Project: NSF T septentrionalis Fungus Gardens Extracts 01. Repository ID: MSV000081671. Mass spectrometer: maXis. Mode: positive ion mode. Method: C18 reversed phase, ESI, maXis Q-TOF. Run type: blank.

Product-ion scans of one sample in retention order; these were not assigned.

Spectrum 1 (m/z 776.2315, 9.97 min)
(223.0619 11),
(224.0611 8),
(239.0916 11),
(240.0972 10),
(268.0588 7),
(281.0505 12),
(282.0465 8),
(285.0056 23),
(287.0039 9),
(298.0821 11),
(299.0619 34),
(300.0651 12),
(341.0171 17),
(355.0688 89),
(356.0700 40),
(357.0691 32),
(359.0284 54),
(360.0246 15),
(361.0251 13),
(371.1003 19),
(373.0757 7),
(417.0305 7),
(429.0862 26),
(430.0938 10),
(503.1065 10),
(693.9899 100),
(695.0037 24),
(758.5659 7)

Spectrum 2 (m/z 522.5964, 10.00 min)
(191.0505 3),
(223.0598 2),
(224.0623 2),
(225.0401 2),
(226.0417 3),
(239.0929 4),
(265.0316 2),
(266.0184 5),
(268.0374 3),
(270.3181 3),
(281.0532 2),
(283.0381 5),
(285.0092 4),
(299.0623 11),
(300.0595 19),
(301.0576 4),
(325.9915 2),
(327.9594 5),
(329.1181 3),
(343.0022 4),
(344.9813 9),
(345.9751 4),
(359.0276 3),
(360.0228 2),
(415.0367 3),
(416.0381 3),
(507.4122 5),
(522.5965 100)

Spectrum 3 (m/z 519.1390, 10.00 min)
(190.9953 5),
(195.0707 5),
(207.0381 5),
(221.0847 5),
(222.0882 5),
(225.0448 16),
(239.0921 13),
(240.0872 6),
(256.1158 5),
(265.0206 10),
(266.9996 14),
(270.0144 6),
(281.0509 44),
(282.0624 14),
(286.0054 4),
(299.0617 100),
(300.0605 31),
(301.0625 16),
(326.9628 23),
(341.0167 10),
(344.9821 21),
(345.9720 6),
(346.0048 5),
(355.0728 6),
(359.0311 9),
(415.0165 6),
(517.1246 6),
(517.3972 4)

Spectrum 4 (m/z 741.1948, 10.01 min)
(207.0291 4),
(221.0827 7),
(225.0430 15),
(239.0956 27),
(240.0988 6),
(281.0523 31),
(282.0534 7),
(283.0436 4),
(285.0100 10),
(299.0615 100),
(300.0623 21),
(301.0612 11),
(326.9677 7),
(341.0187 23),
(342.0205 8),
(343.0166 9),
(344.9733 15),
(345.9746 7),
(355.0694 17),
(356.0761 4),
(357.0647 6),
(359.0284 64),
(360.0293 20),
(361.0254 10),
(415.0348 29),
(416.0352 9),
(417.0371 6),
(429.0868 4)

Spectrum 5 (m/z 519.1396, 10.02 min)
(215.8525 5),
(227.0212 4),
(239.0936 9),
(265.0146 9),
(265.0753 8),
(281.0505 25),
(281.1835 5),
(283.0403 20),
(285.0250 10),
(299.0613 100),
(300.0606 24),
(301.0566 9),
(302.1199 5),
(326.9635 18),
(327.0455 7),
(328.9597 5),
(329.9644 4),
(344.9734 31),
(345.9743 8),
(346.9633 6),
(359.0310 11),
(360.0376 8),
(363.9886 4),
(382.2909 5),
(399.0009 8),
(415.0330 6),
(426.3005 7),
(517.3242 4)

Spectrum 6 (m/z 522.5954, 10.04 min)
(179.0977 1),
(189.0345 2),
(211.1373 1),
(222.0925 1),
(239.0962 1),
(267.2378 3),
(270.3221 3),
(271.3228 2),
(281.0572 2),
(282.0551 5),
(290.8283 2),
(292.1173 1),
(299.0607 3),
(300.0644 5),
(301.0623 2),
(330.9688 3),
(342.0451 3),
(342.9994 2),
(344.9655 1),
(356.0784 2),
(356.2065 3),
(357.1936 2),
(359.0186 1),
(362.1236 2),
(438.4594 4),
(508.3974 1),
(520.0792 1),
(522.5941 100)

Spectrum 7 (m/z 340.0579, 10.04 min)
(186.0851 4),
(197.0442 11),
(215.1385 4),
(224.2363 6),
(249.1009 3),
(256.2687 6),
(299.0640 3),
(322.0535 4),
(322.2323 4),
(324.3443 3),
(340.0573 100)

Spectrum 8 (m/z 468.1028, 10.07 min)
(177.2161 12),
(189.0391 18),
(197.1350 11),
(199.0242 12),
(226.0354 15),
(227.0535 16),
(228.0423 12),
(229.0364 26),
(256.0933 20),
(272.1458 16),
(284.1269 15),
(292.0882 15),
(301.0649 20),
(321.0780 16),
(324.9816 12),
(339.1698 17),
(343.0124 37),
(343.9853 11),
(350.0683 23),
(359.0569 14),
(361.0414 18),
(361.7877 14),
(362.0251 32),
(363.0204 12),
(364.2517 14),
(380.3969 16),
(466.5287 29),
(468.1015 100)

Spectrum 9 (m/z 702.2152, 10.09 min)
(223.0617 26),
(224.0643 20),
(225.0448 32),
(246.2260 17),
(267.0007 16),
(268.9771 21),
(273.1949 21),
(285.0145 39),
(296.1123 22),
(297.0889 40),
(299.0656 36),
(300.0735 16),
(341.0238 38),
(342.0207 47),
(355.0716 100),
(357.0670 36),
(358.0714 16),
(359.0313 91),
(362.0236 20),
(366.1204 15),
(371.0656 16),
(371.1019 40),
(373.0854 16),
(382.1606 20),
(431.0914 20),
(473.3946 16),
(563.5004 50),
(564.4915 15)

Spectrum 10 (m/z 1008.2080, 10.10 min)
(223.0612 23),
(239.0931 17),
(282.0591 13),
(342.0211 25),
(343.0164 16),
(345.9799 17),
(355.0697 65),
(356.0708 26),
(357.0696 38),
(358.0704 23),
(359.0414 34),
(360.0369 13),
(361.0253 17),
(372.1073 17),
(373.1180 16),
(375.0944 22),
(415.0362 34),
(416.0452 27),
(417.0333 41),
(418.0337 15),
(429.0973 15),
(430.0969 15),
(475.0017 22),
(490.0559 21),
(491.0497 22),
(492.0500 20),
(1002.5756 13),
(1008.2076 100)

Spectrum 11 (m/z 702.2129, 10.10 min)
(223.0626 28),
(225.0402 58),
(226.0489 17),
(245.1528 11),
(247.0321 11),
(251.1993 9),
(267.0057 9),
(268.9997 9),
(281.0472 14),
(283.2973 9),
(285.0058 13),
(286.0157 19),
(299.0647 30),
(314.2784 9),
(343.0176 12),
(355.0692 100),
(356.0648 17),
(357.0820 13),
(359.0291 47),
(371.1048 11),
(383.1730 10),
(429.0909 28),
(431.0797 14),
(475.0005 11),
(543.3608 10),
(563.5076 21),
(579.9716 18),
(604.5153 9)

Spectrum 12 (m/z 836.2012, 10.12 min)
(223.0636 29),
(227.0193 34),
(281.0493 20),
(299.0652 77),
(322.0522 20),
(355.0674 100),
(356.0785 58),
(357.0656 40),
(359.0240 41),
(360.0271 23),
(400.9908 29),
(415.0361 39),
(416.0473 23),
(418.9904 48),
(421.0550 24),
(475.0157 26),
(477.0034 36),
(489.0563 53),
(490.0541 27),
(493.0169 23),
(499.2969 22),
(563.0815 30),
(565.0747 32),
(565.3575 20),
(600.4943 21),
(652.5634 20),
(807.9896 52),
(808.0425 24)

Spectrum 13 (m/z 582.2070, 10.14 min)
(223.0644 5),
(237.0788 100),
(238.0804 18),
(239.0761 8),
(240.0940 3),
(241.0777 2),
(255.0935 2),
(311.0966 12),
(312.0907 3),
(355.0756 2)

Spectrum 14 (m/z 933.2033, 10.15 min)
(223.0621 6),
(225.0621 10),
(227.0385 6),
(266.9998 9),
(285.0184 8),
(287.0069 6),
(300.0623 7),
(301.0584 9),
(303.0157 7),
(342.0344 6),
(355.0689 38),
(356.0686 29),
(357.0677 52),
(358.0639 28),
(359.0245 12),
(359.0625 13),
(360.0264 9),
(361.0276 17),
(362.0201 7),
(371.1017 9),
(373.1010 7),
(376.0795 6),
(429.0907 16),
(430.0891 26),
(431.0887 21),
(432.0850 11),
(931.2057 100),
(933.2069 81)

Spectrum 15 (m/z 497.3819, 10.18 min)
(226.2377 11),
(282.0098 15),
(306.2687 14),
(307.7740 17),
(337.2217 21),
(340.0208 15),
(344.8007 19),
(382.3318 13),
(386.0763 16),
(441.8079 13),
(442.8095 14),
(494.5708 100),
(495.3995 13),
(495.5615 62)

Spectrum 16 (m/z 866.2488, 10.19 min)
(221.0893 15),
(223.0720 14),
(225.0573 23),
(228.0137 12),
(237.0781 61),
(238.0819 17),
(241.0421 13),
(281.0477 18),
(285.0087 39),
(297.1278 14),
(299.0639 54),
(300.0639 22),
(301.0588 13),
(311.0972 24),
(355.0727 100),
(356.0914 33),
(357.0662 45),
(359.0280 61),
(371.0991 24),
(373.0891 19),
(373.1221 13),
(415.0426 12),
(429.0881 80),
(430.0888 31),
(431.0796 23),
(577.4886 13),
(701.4947 11),
(735.4796 11)

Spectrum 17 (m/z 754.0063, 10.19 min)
(183.0431 8),
(217.1068 9),
(261.1978 8),
(285.1426 6),
(293.0891 8),
(340.2878 7),
(366.8917 7),
(397.1856 7),
(399.2223 6),
(435.1778 10),
(443.8253 7),
(475.0168 13),
(490.2271 7),
(552.4687 7),
(564.5077 8),
(566.5085 8),
(587.4225 9),
(612.5035 7),
(615.2058 7),
(657.4783 7),
(711.9592 100),
(713.9532 46),
(714.5245 7),
(714.9408 6),
(714.9901 6),
(715.9600 7),
(751.1266 8),
(751.4540 13)

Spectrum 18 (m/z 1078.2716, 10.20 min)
(281.0490 18),
(299.0549 30),
(300.0583 15),
(301.0633 15),
(355.0698 100),
(356.0697 57),
(357.0669 49),
(358.0694 13),
(359.0263 22),
(359.0609 11),
(361.0262 16),
(371.1006 43),
(372.1015 35),
(373.1000 12),
(374.0963 13),
(415.0403 21),
(417.0358 15),
(429.0864 34),
(430.0925 22),
(431.0872 21),
(432.0887 19),
(446.1184 19),
(447.1143 11),
(476.0031 16),
(489.0580 35),
(490.0532 11),
(491.0516 16),
(563.0707 12)

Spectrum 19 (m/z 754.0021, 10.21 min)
(197.1311 9),
(216.1716 13),
(239.0978 7),
(276.2719 16),
(315.1279 7),
(322.2135 7),
(326.2705 8),
(339.0278 10),
(342.8900 9),
(367.2601 9),
(384.7979 10),
(434.3899 11),
(485.3539 7),
(515.0833 8),
(527.0811 7),
(551.4695 8),
(560.4316 7),
(561.2410 7),
(563.9708 9),
(577.5166 9),
(655.9705 8),
(676.5375 10),
(708.9904 9),
(711.9548 100),
(712.4610 8),
(712.9591 31),
(713.9727 26),
(739.6508 7)

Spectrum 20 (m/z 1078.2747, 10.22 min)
(223.0664 27),
(239.0901 15),
(285.0105 20),
(297.0869 12),
(299.0601 35),
(301.0613 32),
(341.0168 28),
(342.0209 10),
(355.0725 100),
(356.0710 47),
(357.0689 35),
(358.0699 24),
(359.0324 12),
(371.0993 52),
(372.0987 22),
(373.0804 19),
(373.1062 33),
(374.0963 20),
(415.0388 13),
(416.0333 15),
(429.0851 36),
(430.0909 36),
(431.0905 34),
(445.1258 21),
(446.1258 15),
(448.1050 12),
(504.1060 13),
(1078.2689 13)

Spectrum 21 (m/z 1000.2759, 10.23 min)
(221.0854 7),
(223.0622 18),
(227.0330 7),
(269.9773 6),
(281.0514 7),
(285.0096 11),
(285.1438 6),
(286.0095 6),
(297.0824 5),
(299.0606 36),
(341.0252 8),
(355.0708 100),
(356.0665 12),
(357.0628 15),
(359.0294 32),
(360.0281 8),
(362.0298 5),
(371.1016 24),
(372.1126 16),
(373.0800 7),
(415.0513 5),
(429.0846 30),
(430.0913 18),
(431.1056 9),
(445.1348 5),
(446.1277 6),
(503.0970 7),
(589.4767 5)

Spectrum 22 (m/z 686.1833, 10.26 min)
(223.0638 52),
(224.0663 4),
(225.0431 45),
(226.0421 7),
(227.0215 5),
(248.9913 4),
(266.9963 5),
(268.9786 5),
(281.0504 26),
(285.0100 20),
(286.0104 6),
(297.0827 7),
(299.0616 100),
(300.0616 16),
(301.0602 14),
(303.0228 4),
(339.0353 5),
(341.0165 12),
(343.0117 5),
(355.0694 86),
(356.0695 27),
(357.0650 22),
(359.0301 23),
(360.0301 17),
(361.0298 8),
(371.1006 7),
(373.0806 6),
(429.0872 13)

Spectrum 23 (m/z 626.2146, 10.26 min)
(207.0356 6),
(223.0630 49),
(224.0573 7),
(225.0444 60),
(227.0214 12),
(266.9991 23),
(268.0006 7),
(268.9952 5),
(281.0526 14),
(282.0646 6),
(283.0386 10),
(285.0100 30),
(286.0103 12),
(287.0078 10),
(299.0600 86),
(300.0623 27),
(301.0569 13),
(303.0198 10),
(341.0222 15),
(342.0245 7),
(343.0128 8),
(355.0717 100),
(356.0677 45),
(357.0662 13),
(359.0294 50),
(360.0245 10),
(361.0236 16),
(429.0894 9)

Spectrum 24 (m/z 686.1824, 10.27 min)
(223.0652 72),
(224.0652 13),
(225.0440 49),
(226.0412 10),
(227.0248 15),
(266.9991 11),
(281.0499 30),
(282.0553 11),
(283.0411 9),
(285.0093 28),
(286.0091 5),
(297.0830 6),
(298.0786 6),
(299.0612 100),
(300.0643 17),
(301.0585 11),
(341.0143 11),
(355.0707 83),
(356.0713 35),
(357.0691 15),
(359.0289 15),
(360.0280 5),
(371.1004 6),
(373.0896 13),
(374.0931 5),
(383.2443 5),
(429.0891 15),
(430.0936 5)

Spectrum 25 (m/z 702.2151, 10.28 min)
(223.0688 23),
(225.0438 57),
(239.0975 29),
(240.0995 15),
(281.0551 14),
(283.0469 16),
(285.0110 47),
(286.0129 14),
(299.0630 59),
(300.0594 16),
(301.0614 13),
(303.0169 15),
(309.2031 13),
(341.0215 24),
(342.0163 20),
(355.0699 100),
(356.0698 26),
(357.0686 21),
(359.0296 52),
(360.0271 23),
(361.0256 23),
(400.9874 22),
(401.9903 15),
(418.9942 26),
(429.0890 23),
(475.0040 14),
(476.0070 20),
(477.0042 27)

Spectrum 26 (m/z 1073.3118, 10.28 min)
(223.0625 11),
(225.0448 6),
(281.0513 10),
(285.0126 6),
(299.0601 17),
(300.0608 6),
(302.0601 6),
(341.0214 6),
(343.0166 5),
(355.0706 100),
(356.0705 44),
(357.0698 24),
(358.0608 7),
(359.0279 25),
(360.0320 14),
(362.0406 5),
(371.1001 38),
(372.1064 13),
(373.0933 15),
(375.0793 6),
(415.0349 14),
(429.0885 45),
(430.0891 23),
(431.0880 23),
(445.1200 36),
(447.1183 11),
(475.0018 6),
(503.1106 5)

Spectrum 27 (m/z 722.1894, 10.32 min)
(223.0608 11),
(225.0452 16),
(227.0380 11),
(237.0787 58),
(238.0805 29),
(239.0789 32),
(240.0804 12),
(267.0000 11),
(285.0113 14),
(287.0069 23),
(299.0640 34),
(300.0628 16),
(301.0594 25),
(341.0223 11),
(343.0173 12),
(355.0699 44),
(356.0695 48),
(357.0679 100),
(358.0675 47),
(359.0280 20),
(359.0640 22),
(360.0269 33),
(361.0266 47),
(362.0261 17),
(430.0861 11),
(431.0854 25),
(432.0898 19),
(722.1814 40)

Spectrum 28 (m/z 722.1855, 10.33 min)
(223.0646 14),
(225.0424 19),
(226.0444 24),
(237.0800 70),
(238.0805 41),
(239.0777 54),
(268.9873 20),
(285.0069 21),
(287.0115 13),
(299.0592 24),
(300.0649 27),
(301.0554 33),
(343.0183 19),
(355.0716 38),
(356.0707 44),
(357.0692 100),
(358.0698 46),
(359.0265 38),
(359.0646 36),
(360.0281 66),
(361.0272 74),
(362.0317 47),
(371.0964 14),
(375.0959 13),
(429.0827 16),
(430.0917 14),
(431.0876 28),
(722.1918 47)

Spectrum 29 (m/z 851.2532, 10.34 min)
(181.1236 3),
(203.1226 4),
(221.0435 3),
(223.0606 8),
(285.0075 11),
(298.0768 3),
(299.0629 8),
(300.0642 6),
(341.0411 4),
(355.0708 28),
(356.0671 6),
(357.0465 7),
(357.0663 5),
(359.0240 10),
(371.0957 13),
(371.3417 3),
(396.1013 4),
(415.0322 9),
(429.0873 12),
(430.0876 4),
(431.0833 4),
(432.0858 4),
(479.3682 3),
(537.4926 3),
(675.9755 7),
(693.9966 3),
(808.0048 100),
(809.0057 26)

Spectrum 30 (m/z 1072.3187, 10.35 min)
(223.0634 9),
(227.0238 8),
(281.0531 9),
(285.0126 11),
(298.0811 5),
(299.0632 39),
(300.0634 11),
(342.0172 7),
(343.0291 6),
(355.0696 100),
(356.0684 36),
(357.0680 20),
(359.0274 34),
(360.0251 10),
(371.1022 35),
(372.1036 10),
(373.0813 5),
(374.0809 8),
(415.0398 9),
(418.9930 12),
(429.0903 31),
(430.0841 8),
(431.0714 6),
(445.1119 12),
(446.1102 10),
(489.0597 10),
(503.1118 6),
(504.0990 5)

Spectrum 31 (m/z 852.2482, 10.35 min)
(223.0609 6),
(239.0990 5),
(267.0138 2),
(299.0614 7),
(300.0578 5),
(301.0541 4),
(311.2762 4),
(341.0132 5),
(355.0735 20),
(356.0707 10),
(357.0532 10),
(359.0336 13),
(360.0391 3),
(361.0211 5),
(371.0984 3),
(388.9879 3),
(400.9849 4),
(429.0853 6),
(431.1048 3),
(447.2970 3),
(480.0149 4),
(521.3041 3),
(780.6448 3),
(807.8204 3),
(808.0042 100),
(809.0114 17),
(810.0016 6),
(810.1163 3)

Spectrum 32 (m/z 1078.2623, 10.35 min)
(223.0632 55),
(224.0662 26),
(285.0060 41),
(297.0829 24),
(299.0607 50),
(301.0483 28),
(341.0175 21),
(355.0724 100),
(356.0712 73),
(357.0530 56),
(359.0343 46),
(371.0982 53),
(372.1055 27),
(373.0986 19),
(415.0359 94),
(416.0391 31),
(417.0404 26),
(419.0026 18),
(429.0930 40),
(430.0894 20),
(431.0751 45),
(432.0891 22),
(433.0602 23),
(445.1259 37),
(489.0586 58),
(490.0555 35),
(505.0888 19),
(563.0768 23)

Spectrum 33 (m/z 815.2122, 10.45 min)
(221.0827 13),
(225.0459 12),
(226.0426 6),
(239.0936 35),
(240.0978 5),
(241.0891 5),
(266.9962 9),
(281.0474 16),
(283.0390 15),
(285.0082 20),
(286.0099 15),
(299.0605 100),
(300.0654 18),
(341.0253 11),
(342.0190 10),
(344.9733 14),
(355.0685 98),
(356.0688 44),
(357.0698 18),
(359.0287 32),
(360.0284 14),
(361.0421 6),
(373.0836 11),
(400.9910 7),
(415.0389 35),
(416.0294 9),
(418.9979 13),
(429.0879 6)

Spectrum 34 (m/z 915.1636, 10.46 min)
(213.1605 3),
(244.9784 3),
(269.0656 3),
(281.0399 4),
(299.0649 3),
(300.0573 7),
(355.0692 6),
(357.0751 4),
(361.0278 3),
(362.0001 3),
(373.1045 3),
(401.0183 3),
(415.0477 3),
(420.9937 3),
(462.9526 3),
(469.3667 4),
(469.3951 4),
(476.0193 5),
(568.0198 3),
(655.1192 4),
(765.0233 3),
(855.2056 100),
(856.0912 3),
(856.2041 80),
(857.2058 70),
(858.2008 28),
(859.1986 15),
(912.6330 4)

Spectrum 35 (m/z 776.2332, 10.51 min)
(223.0629 59),
(224.0732 15),
(225.0435 17),
(239.0893 17),
(266.9940 25),
(281.0540 23),
(285.0165 55),
(299.0577 95),
(300.0743 34),
(341.0238 23),
(342.0170 17),
(355.0728 94),
(356.0765 66),
(357.0713 56),
(358.0646 14),
(359.0291 46),
(360.0238 23),
(361.0184 21),
(371.1006 15),
(371.1201 16),
(373.1031 14),
(374.0736 22),
(429.0930 53),
(483.3527 15),
(634.0265 23),
(693.9857 100),
(737.9826 17),
(761.4626 17)

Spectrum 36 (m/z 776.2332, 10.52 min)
(223.0619 13),
(225.0450 9),
(226.0983 7),
(267.0152 12),
(281.0504 10),
(285.0107 10),
(299.0617 46),
(300.0648 18),
(341.0155 16),
(347.2634 7),
(355.0683 100),
(356.0726 21),
(357.0657 10),
(359.0311 42),
(360.0347 12),
(361.0327 13),
(371.1116 8),
(372.1020 7),
(373.0762 13),
(415.0379 7),
(418.9872 10),
(429.0863 20),
(430.0865 13),
(520.1035 8),
(549.0167 9),
(554.0045 9),
(693.9943 69),
(694.9980 15)

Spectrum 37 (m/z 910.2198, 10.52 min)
(225.0408 28),
(299.0569 36),
(300.0588 21),
(341.0166 29),
(344.9742 17),
(355.0697 87),
(356.0690 66),
(357.0681 21),
(359.0238 32),
(360.0211 19),
(373.0763 29),
(415.0351 100),
(416.0308 28),
(418.9933 20),
(420.0000 18),
(429.0787 30),
(430.0892 19),
(431.0840 27),
(475.0018 98),
(476.0067 31),
(477.0036 32),
(478.0077 19),
(478.9604 18),
(489.0528 36),
(490.0601 29),
(563.0684 44),
(637.0880 21),
(855.2167 51)

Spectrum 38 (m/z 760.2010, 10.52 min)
(191.0026 18),
(223.0694 14),
(228.9955 11),
(239.0949 9),
(256.9899 10),
(281.0450 14),
(297.0764 11),
(299.0617 30),
(300.0591 26),
(301.0538 9),
(326.9924 10),
(341.0222 15),
(345.9753 10),
(355.0693 100),
(355.1127 9),
(356.0724 40),
(359.0283 58),
(361.0365 13),
(371.0987 36),
(415.0358 9),
(428.8004 13),
(433.2946 13),
(549.4792 9),
(593.5201 12),
(641.4482 9),
(641.4895 13),
(714.9346 14),
(724.3920 12)

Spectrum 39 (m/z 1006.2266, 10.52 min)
(223.0653 81),
(224.0661 29),
(225.0651 19),
(226.0554 14),
(297.0735 13),
(299.0630 45),
(300.0641 34),
(301.0581 18),
(302.0581 20),
(344.0143 13),
(355.0714 100),
(356.0679 90),
(357.0680 85),
(358.0682 30),
(359.0596 16),
(371.1030 19),
(372.1068 23),
(373.0997 23),
(374.0846 13),
(415.0467 16),
(429.0888 21),
(430.0875 20),
(431.0924 70),
(432.0891 14),
(447.1170 15),
(505.1039 17),
(1003.2446 14),
(1006.2288 66)

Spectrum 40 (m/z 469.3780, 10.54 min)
(213.0448 11),
(225.0484 10),
(243.1254 14),
(268.0993 12),
(287.1738 84),
(288.1801 14),
(289.1827 9),
(290.0613 6),
(298.9848 11),
(316.7940 10),
(344.9993 8),
(381.8151 12),
(404.9139 16),
(412.3607 8),
(413.3306 9),
(416.4631 7),
(425.3146 7),
(450.3401 6),
(466.5293 16),
(469.3783 100)

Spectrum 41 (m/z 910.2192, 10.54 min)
(223.0582 27),
(225.0371 25),
(239.0926 32),
(281.0519 27),
(299.0637 49),
(300.0749 18),
(355.0698 93),
(356.0766 21),
(358.0883 19),
(359.0225 22),
(360.0258 30),
(371.1003 27),
(400.9812 29),
(401.0063 19),
(415.0378 100),
(416.0326 34),
(418.9916 31),
(420.0112 32),
(425.4084 20),
(429.0934 36),
(430.0897 19),
(431.0777 19),
(475.0018 41),
(475.9984 19),
(489.0557 38),
(491.0413 17),
(637.0898 28),
(638.0905 20)

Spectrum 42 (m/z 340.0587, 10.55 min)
(197.0476 19),
(208.0357 5),
(225.0437 6),
(229.0967 2),
(237.1225 4),
(243.1054 3),
(247.1211 3),
(256.2619 3),
(340.0586 100)

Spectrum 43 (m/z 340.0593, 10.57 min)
(182.0833 7),
(225.0380 22),
(256.2657 2),
(338.1513 5),
(340.0573 100)

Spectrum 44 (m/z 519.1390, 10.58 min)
(221.0876 3),
(225.0450 14),
(226.0444 3),
(227.0233 3),
(239.0980 5),
(250.9913 3),
(265.0186 4),
(266.0211 4),
(267.0027 4),
(268.0120 3),
(281.0519 29),
(282.0454 5),
(283.0297 11),
(285.0173 4),
(298.3510 3),
(299.0624 100),
(300.0609 23),
(301.0629 8),
(302.0584 4),
(326.9625 10),
(327.9650 8),
(328.9713 7),
(341.0185 5),
(344.9793 25),
(345.9845 5),
(359.0260 5),
(360.0234 4),
(415.0361 9)

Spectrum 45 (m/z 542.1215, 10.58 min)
(225.0429 6),
(227.0411 6),
(240.0980 5),
(281.0505 9),
(282.0534 14),
(283.0504 18),
(284.0494 14),
(285.0376 5),
(286.0284 6),
(299.0627 27),
(300.0632 38),
(301.0595 66),
(302.0606 39),
(303.0569 17),
(304.0598 6),
(328.9639 7),
(329.9631 7),
(330.9647 5),
(345.9820 7),
(346.9769 13),
(347.9737 11),
(348.9713 7),
(361.0234 8),
(362.0245 11),
(363.0294 5),
(418.0376 9),
(419.0367 10),
(542.1215 100)

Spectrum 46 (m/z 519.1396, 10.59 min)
(221.0845 3),
(223.0660 4),
(225.0414 16),
(227.0242 5),
(239.0904 18),
(240.0997 4),
(248.9828 3),
(265.0192 5),
(267.9949 5),
(268.9766 4),
(281.0510 28),
(282.0518 13),
(283.0304 10),
(285.0193 7),
(286.0201 3),
(299.0616 100),
(300.0601 18),
(301.0634 7),
(302.0630 5),
(326.9672 19),
(341.0169 5),
(344.9735 15),
(345.9759 12),
(346.9786 5),
(359.0274 12),
(360.0261 5),
(401.0050 5),
(416.0369 3)

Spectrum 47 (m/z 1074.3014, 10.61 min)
(223.0635 36),
(227.0422 10),
(281.0475 12),
(287.0066 7),
(287.9540 7),
(296.1044 5),
(299.0609 38),
(301.0585 6),
(343.0203 8),
(345.9686 7),
(355.0702 100),
(356.0707 18),
(357.0736 20),
(358.0653 9),
(359.0344 13),
(360.0320 9),
(363.0530 6),
(371.1013 51),
(372.1125 9),
(374.0897 9),
(417.0406 6),
(429.0920 24),
(430.0849 16),
(445.1465 20),
(504.1219 6),
(505.1009 6),
(603.5347 5),
(722.0272 6)

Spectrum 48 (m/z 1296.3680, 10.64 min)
(223.0670 11),
(228.0204 9),
(239.0903 11),
(283.0599 14),
(285.0090 9),
(297.0987 10),
(299.0612 39),
(300.0952 13),
(355.0675 55),
(356.0731 33),
(359.0256 45),
(360.0277 13),
(361.0241 12),
(362.0264 16),
(371.1004 100),
(372.0995 36),
(373.1013 25),
(374.0880 14),
(429.0934 75),
(430.0879 54),
(431.0941 11),
(445.1175 44),
(446.1159 26),
(447.1231 17),
(448.0965 10),
(489.0618 10),
(503.1069 17),
(504.1091 26)

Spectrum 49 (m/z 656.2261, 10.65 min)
(207.0422 2),
(223.0635 8),
(224.0648 4),
(225.0592 2),
(237.0788 100),
(238.0801 15),
(239.0773 12),
(255.0876 3),
(281.0508 2),
(299.0567 3),
(311.1058 3),
(353.2653 3),
(359.0215 2)

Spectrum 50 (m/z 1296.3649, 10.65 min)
(281.0490 12),
(295.1040 11),
(297.0760 15),
(299.0609 58),
(300.0634 25),
(301.0573 14),
(313.1187 9),
(341.0240 16),
(355.0692 95),
(356.0700 38),
(357.0703 37),
(358.0780 12),
(359.0316 34),
(360.0325 11),
(361.0208 19),
(371.1024 89),
(372.1006 30),
(373.0970 29),
(375.0952 14),
(429.0876 100),
(430.0958 34),
(431.0887 41),
(432.0862 17),
(437.2459 9),
(445.1190 62),
(446.1201 37),
(489.0482 10),
(504.1067 15)

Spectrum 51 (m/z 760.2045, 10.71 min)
(208.1782 8),
(213.1149 10),
(223.0616 37),
(225.0429 18),
(227.0295 14),
(281.0497 21),
(283.0591 14),
(285.0139 12),
(299.0622 73),
(299.1650 9),
(303.0266 10),
(325.2697 11),
(344.9719 9),
(355.0703 100),
(356.0770 20),
(357.0768 14),
(358.0706 9),
(359.0264 19),
(360.0347 13),
(371.0960 42),
(373.0826 10),
(374.0783 16),
(375.0776 12),
(415.0390 19),
(416.0396 12),
(429.0814 11),
(577.3950 8),
(589.4692 9)
